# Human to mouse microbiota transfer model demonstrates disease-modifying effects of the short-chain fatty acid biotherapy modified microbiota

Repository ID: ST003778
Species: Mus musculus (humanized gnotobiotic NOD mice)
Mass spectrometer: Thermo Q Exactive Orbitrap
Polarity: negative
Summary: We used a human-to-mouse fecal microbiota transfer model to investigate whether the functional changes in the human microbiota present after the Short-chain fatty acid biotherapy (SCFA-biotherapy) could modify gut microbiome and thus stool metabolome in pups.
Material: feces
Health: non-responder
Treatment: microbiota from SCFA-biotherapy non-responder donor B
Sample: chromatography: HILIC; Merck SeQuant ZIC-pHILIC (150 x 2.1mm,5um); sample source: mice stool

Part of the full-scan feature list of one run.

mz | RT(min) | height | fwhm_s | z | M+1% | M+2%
284.044 | 11.21 | 1.3e6 | 15 | - | - | -
191.082 | 11.21 | 1.3e6 | 15 | - | - | -
116.072 | 11.21 | 1.1e6 | 18 | - | - | -
306.091 | 11.21 | 3.6e5 | 40 | - | - | -
401.075 | 11.21 | 2.5e5 | 13 | - | - | -
243.062 | 11.21 | 2.4e5 | 13 | - | - | -
421.135 | 11.22 | 1.9e6 | 36 | - | - | -
158.028 | 11.22 | 6.8e5 | 14 | - | - | -
189.033 | 11.22 | 4.2e5 | 19 | - | - | -
217.082 | 11.22 | 3.1e5 | 30 | - | - | -
164.072 | 11.22 | 2.5e5 | 37 | - | - | -
273.061 | 11.24 | 1.5e6 | 43 | - | - | -
167.002 | 11.24 | 9.8e5 | 14 | - | - | -
252.088 | 11.24 | 9.3e5 | 46 | - | - | -
578.220 | 11.24 | 5.9e5 | 14 | - | - | -
117.019 | 11.24 | 3.9e5 | 26 | - | - | -
427.139 | 11.24 | 3.9e5 | 13 | - | - | -
323.123 | 11.24 | 3.9e5 | 18 | - | - | -
147.066 | 11.24 | 3.0e5 | 25 | - | - | -
340.103 | 11.24 | 2.6e5 | 25 | - | - | -
352.049 | 11.24 | 2.5e5 | 18 | - | - | -
157.050 | 11.25 | 2.7e6 | 25 | - | - | -
165.077 | 11.25 | 1.9e6 | 16 | - | - | -
428.142 | 11.25 | 5.2e5 | 26 | - | - | -
217.119 | 11.25 | 4.5e5 | 10 | - | - | -
113.061 | 11.25 | 3.9e5 | 21 | - | - | -
468.149 | 11.25 | 3.8e5 | 24 | - | - | -
447.180 | 11.25 | 3.3e5 | 6 | - | - | -
434.129 | 11.25 | 2.8e5 | 6 | - | - | -
126.056 | 11.25 | 2.6e5 | 41 | - | - | -
319.060 | 11.27 | 1.3e6 | 15 | - | - | -
350.121 | 11.27 | 9.6e5 | 31 | - | - | -
180.028 | 11.27 | 7.0e5 | 21 | - | - | -
188.056 | 11.27 | 6.3e5 | 29 | - | - | -
159.037 | 11.27 | 4.9e5 | 11 | - | - | -
152.035 | 11.27 | 2.8e5 | 24 | - | - | -
212.093 | 11.27 | 2.6e5 | 13 | - | - | -
289.128 | 11.27 | 2.5e5 | 17 | - | - | -
320.173 | 11.28 | 4.1e5 | 16 | - | - | -
316.103 | 11.28 | 3.0e5 | 21 | - | - | -
